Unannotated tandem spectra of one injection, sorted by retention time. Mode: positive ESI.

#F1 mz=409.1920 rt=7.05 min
<peaks>
391.2374 100
149.0363 91
170.0584 87
223.1961 82
240.2316 80
183.1215 71
375.2302 63
307.1797 62
178.1388 58
219.1404 57
161.0598 54
189.0869 54
369.2291 54
177.1313 53
</peaks>

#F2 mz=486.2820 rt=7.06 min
<peaks>
138.0927 100
238.1776 51
156.1032 23
157.0864 13
139.0918 13
213.1114 12
100.1123 12
156.1142 12
238.1930 12
110.0977 12
152.1080 11
363.1317 11
231.1262 11
107.0538 10
</peaks>

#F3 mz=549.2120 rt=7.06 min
<peaks>
325.1602 100
265.1085 87
207.0651 30
462.2264 30
462.2685 28
465.0959 16
513.2092 15
291.2063 15
229.0466 12
239.1892 12
149.0212 12
489.3240 12
469.1393 11
234.0825 11
</peaks>

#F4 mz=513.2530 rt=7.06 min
<peaks>
266.1131 100
265.1042 37
469.2740 33
472.2077 30
266.1294 30
207.0683 29
266.1026 24
208.0655 20
267.1170 19
421.1617 18
209.0751 16
273.0879 16
149.0235 15
439.7047 15
</peaks>

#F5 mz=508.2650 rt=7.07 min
<peaks>
265.1079 100
207.0646 47
205.0530 39
149.0243 35
362.2491 18
408.8133 17
263.0903 14
347.2310 13
189.0524 12
133.0843 12
285.0749 8
383.0474 8
241.7727 7
462.2422 7
</peaks>

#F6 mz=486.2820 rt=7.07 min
<peaks>
238.1835 100
138.0912 84
156.1024 40
468.3034 32
363.1235 18
138.1032 17
113.0672 16
320.1522 16
426.2034 15
425.3187 14
433.2863 14
152.1075 13
207.0781 13
331.1228 13
</peaks>

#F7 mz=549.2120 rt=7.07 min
<peaks>
325.1617 100
265.1103 70
265.0988 28
531.3155 21
149.0225 21
171.1013 15
265.1316 14
239.1002 13
462.2437 13
532.2186 13
326.1549 12
207.0641 12
325.1852 11
188.1086 10
</peaks>

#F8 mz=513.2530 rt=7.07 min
<peaks>
265.1061 100
266.1099 75
267.1201 50
267.1052 36
207.0648 22
229.0598 19
209.0729 18
208.0648 15
208.0733 15
391.6529 15
445.2673 15
323.1809 14
149.0213 13
409.1663 12
</peaks>

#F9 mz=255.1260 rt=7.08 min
<peaks>
238.1600 100
223.1387 15
212.1412 13
208.1085 10
198.1411 10
182.1004 10
211.1390 10
208.1216 9
239.1620 8
153.0203 7
222.1276 7
195.1065 6
85.0817 6
137.1425 6
</peaks>

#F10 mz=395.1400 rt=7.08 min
<peaks>
323.1909 100
81.0735 93
189.0529 88
179.0579 76
269.1529 68
377.2834 66
117.0732 64
307.1171 64
122.1009 56
309.0372 53
262.1801 49
377.2002 47
355.1053 46
145.0939 44
</peaks>

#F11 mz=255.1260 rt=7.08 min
<peaks>
238.1578 100
223.1340 18
225.1495 14
222.1276 14
168.0992 9
210.1230 9
212.1437 8
105.0769 8
97.0319 7
213.1517 6
186.1344 6
223.1488 6
197.1241 6
194.1091 6
</peaks>

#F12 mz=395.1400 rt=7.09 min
<peaks>
395.1455 100
253.2003 70
350.2021 64
225.1383 54
349.2246 53
100.1171 52
240.1421 47
355.1927 46
377.2051 45
155.0823 43
323.1608 41
219.1759 40
238.1385 39
262.1310 34
</peaks>

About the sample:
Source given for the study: cover crops
Preparation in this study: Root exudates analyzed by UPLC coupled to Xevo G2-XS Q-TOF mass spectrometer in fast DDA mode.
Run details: material: root exudate
Dataset: CoverCrop RootExudates LCMS/MS DDA
